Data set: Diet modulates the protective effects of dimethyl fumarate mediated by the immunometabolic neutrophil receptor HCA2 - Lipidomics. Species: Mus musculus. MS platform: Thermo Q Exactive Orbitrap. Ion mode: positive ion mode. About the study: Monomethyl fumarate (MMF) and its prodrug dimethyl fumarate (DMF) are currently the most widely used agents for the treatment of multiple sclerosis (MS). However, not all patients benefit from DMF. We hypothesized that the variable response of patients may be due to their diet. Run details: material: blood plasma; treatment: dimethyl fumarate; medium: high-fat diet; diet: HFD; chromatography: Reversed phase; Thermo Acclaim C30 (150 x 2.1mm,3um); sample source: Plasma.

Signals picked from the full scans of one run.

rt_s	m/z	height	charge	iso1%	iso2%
870	734.469	1.6e5	-	-	-
873	986.720	5.7e6	1	62	23
873	577.518	3.9e6	1	46	-
873	612.556	2.4e6	1	42	-
873	730.574	1.8e6	1	50	-
873	662.571	1.1e6	1	44	-
873	792.632	1.1e6	1	50	-
873	640.623	1.1e6	1	43	-
873	1147.982	1.0e6	1	71	36
873	1008.701	6.5e5	1	61	-
873	752.557	4.8e5	1	28	-
873	627.534	4.6e5	-	-	-
873	770.649	3.6e5	1	60	-
873	774.540	3.5e5	-	-	-
873	256.300	3.0e5	-	-	-
873	313.273	2.9e5	-	-	-
873	834.639	1.8e5	-	-	-
876	806.605	8.4e6	1	52	12
876	667.527	3.6e6	1	47	9
876	828.587	1.8e6	1	48	-
876	850.571	1.3e6	1	49	-
876	617.585	1.1e6	1	43	-
876	665.586	9.9e5	1	48	-
876	918.557	5.2e5	1	58	-
876	854.661	5.0e5	1	51	-
876	633.486	4.6e5	-	-	-
876	986.546	4.2e5	1	48	-
876	816.610	4.1e5	-	-	-
876	838.591	3.5e5	1	55	-
876	1212.034	3.2e5	-	-	-
876	994.719	2.7e5	-	-	-
876	1054.534	2.1e5	-	-	-
876	860.575	1.8e5	-	-	-
879	850.667	1.0e7	1	53	14
879	774.636	9.8e6	1	50	13
879	603.534	5.2e6	1	45	-
879	638.572	4.1e6	1	49	13
879	339.289	7.3e5	-	-	-
879	940.636	2.4e5	-	-	-
882	796.618	2.0e6	1	62	-
882	872.649	1.9e6	1	61	-
882	794.642	7.5e5	-	-	-
882	864.606	3.2e5	1	50	-
884	1456.200	3.9e6	1	96	51
884	798.636	2.6e6	1	33	-
884	802.572	2.2e6	1	47	-
884	1039.627	1.7e6	1	52	19
884	920.642	1.2e6	1	58	-
884	1107.615	9.7e5	1	51	-
884	914.620	7.4e5	-	-	-
884	1175.604	4.6e5	-	-	-
884	1053.642	4.3e5	-	-	-
884	820.617	4.3e5	-	-	-
884	961.609	4.1e5	-	-	-
884	916.678	3.1e5	-	-	-
884	1029.597	3.0e5	-	-	-
887	846.632	7.8e6	1	57	-
887	1648.844	4.1e6	1	59	-
887	1275.996	4.0e6	2	165	-
887	1716.328	3.7e6	1	135	76
887	851.636	3.7e6	1	63	29
887	1659.308	2.7e6	1	111	75
887	1593.263	2.6e6	1	104	58
887	971.639	2.6e6	1	72	23
887	1682.834	2.0e6	2	127	-
887	1637.325	1.8e6	1	141	77
887	828.643	1.8e6	1	56	-
887	1643.281	1.8e6	1	75	-
887	1344.986	1.8e6	-	-	-
887	1615.245	1.6e6	1	95	53
887	1643.787	1.5e6	-	-	-
887	1309.991	1.2e6	2	201	-
887	1271.986	1.1e6	1	58	-
887	1634.313	1.1e6	1	81	58
887	835.747	1.1e6	-	-	-
887	1284.494	1.0e6	2	91	-
887	835.599	1.0e6	-	-	-
887	1637.231	8.9e5	1	101	-
887	893.623	8.7e5	-	-	-
887	1272.487	8.1e5	2	80	-
887	1677.280	7.3e5	-	-	-
887	1633.302	6.4e5	-	-	-
887	1305.973	5.6e5	-	-	-
887	1318.984	5.1e5	-	-	-
887	985.656	4.6e5	1	63	-
887	918.672	4.1e5	-	-	-
887	706.572	3.2e5	-	-	-
887	781.556	3.1e5	-	-	-
890	1242.002	6.6e6	2	179	-
890	836.164	2.7e6	-	-	-
890	962.718	2.0e6	1	67	-
890	744.625	1.5e6	1	49	-
890	795.673	1.4e6	1	44	-
890	1231.515	1.3e6	-	-	-
890	1577.620	1.3e6	2	197	-
890	776.590	1.2e6	1	64	-
890	2297.592	9.9e5	-	-	-
890	1172.286	9.7e5	-	-	-
890	1995.442	8.9e5	-	-	-
890	1171.284	8.1e5	-	-	-
890	870.160	8.0e5	2	75	-
890	1654.327	7.4e5	-	-	-
890	913.607	6.3e5	-	-	-
890	1247.489	5.9e5	2	152	-
890	1281.478	5.0e5	-	-	-
890	1282.841	4.5e5	-	-	-
890	897.635	4.4e5	-	-	-
892	1182.273	1.3e6	2	145	-
892	1466.905	1.3e6	-	-	-
892	1588.610	9.3e5	2	183	-
892	835.581	8.6e5	-	-	-
892	1468.919	6.9e5	-	-	-
892	872.730	6.6e5	1	64	-
892	1216.769	5.0e5	-	-	-
892	1567.243	3.0e5	-	-	-
892	937.646	2.9e5	-	-	-
892	970.724	2.6e5	-	-	-
895	732.589	3.1e6	1	37	11
895	808.621	2.4e6	-	-	-
895	898.665	1.6e6	1	50	-
895	591.570	1.0e6	1	51	-
895	1528.877	8.4e5	1	85	-
895	775.935	7.5e5	3	214	-
895	754.570	4.3e5	-	-	-
899	1625.285	1.2e6	1	81	-
899	669.541	7.2e5	1	57	-
899	667.601	6.8e5	-	-	-
899	664.586	4.3e5	-	-	-
899	629.549	3.0e5	-	-	-
902	812.613	8.7e6	1	54	-
902	1622.328	5.0e6	1	110	52
902	838.628	4.1e6	1	50	-
902	842.662	2.7e6	1	51	14
902	643.527	1.4e6	-	-	-
902	1600.347	1.3e6	1	95	59
902	880.601	1.2e6	1	59	-
902	994.724	1.0e6	1	58	-
902	616.563	8.5e5	1	28	-
902	864.644	6.8e5	1	51	-
902	1228.995	6.7e5	-	-	-
902	823.158	6.5e5	-	-	-
902	906.616	6.2e5	1	54	-
902	1281.839	4.7e5	-	-	-
902	576.570	4.5e5	-	-	-
902	1603.308	4.3e5	1	82	-
902	795.644	2.9e5	-	-	-
902	897.589	2.0e5	-	-	-
902	805.556	1.5e5	-	-	-
904	877.638	8.7e6	1	56	15
904	1596.311	6.4e6	1	101	57
904	756.590	2.5e6	1	51	-
904	1574.330	2.0e6	1	92	53
904	819.694	1.2e6	1	54	-
904	1250.483	1.1e6	-	-	-
904	750.575	9.4e5	1	45	-
904	1215.990	8.5e5	2	160	-
904	810.153	7.9e5	-	-	-
904	1431.188	7.7e5	-	-	-
904	1664.298	7.0e5	1	133	-
904	1609.300	7.0e5	1	118	72
904	867.608	6.6e5	1	62	51
904	1618.274	6.4e5	-	-	-
904	1237.478	6.0e5	-	-	-
904	778.573	4.2e5	-	-	-
904	962.615	3.4e5	1	40	-
904	1304.963	3.1e5	-	-	-
904	878.139	3.0e5	-	-	-
904	1213.451	2.3e5	-	-	-
907	822.632	4.0e6	1	55	-
907	641.586	3.9e6	1	47	11
907	804.586	2.9e6	1	49	-
907	945.625	2.2e6	1	48	17
907	826.568	1.5e6	1	60	-
907	1569.268	1.4e6	1	99	46
907	825.622	1.3e6	1	64	26
907	1013.613	1.3e6	1	56	-
907	1613.231	1.0e6	1	111	-
907	894.628	9.7e5	1	61	16
907	1591.248	8.4e5	1	108	-
907	1081.600	7.5e5	1	62	-
907	1202.983	7.0e5	2	170	-
907	870.636	4.7e5	1	66	-
907	962.542	4.0e5	-	-	-
907	959.640	3.5e5	1	81	-
907	1027.628	3.1e5	1	82	-
907	846.718	3.1e5	-	-	-
907	670.634	2.9e5	-	-	-
907	1098.590	2.1e5	-	-	-
909	839.700	1.7e6	1	58	12
909	601.516	7.7e5	1	38	-
909	853.687	7.5e5	-	-	-
909	1455.257	7.5e5	-	-	-
909	894.558	7.3e5	-	-	-
909	861.683	5.5e5	-	-	-
909	890.621	4.3e5	1	41	-
909	1149.589	3.9e5	1	75	-
909	833.586	3.5e5	-	-	-
909	1095.620	3.0e5	-	-	-
909	862.672	2.8e5	-	-	-
909	1003.584	2.3e5	-	-	-
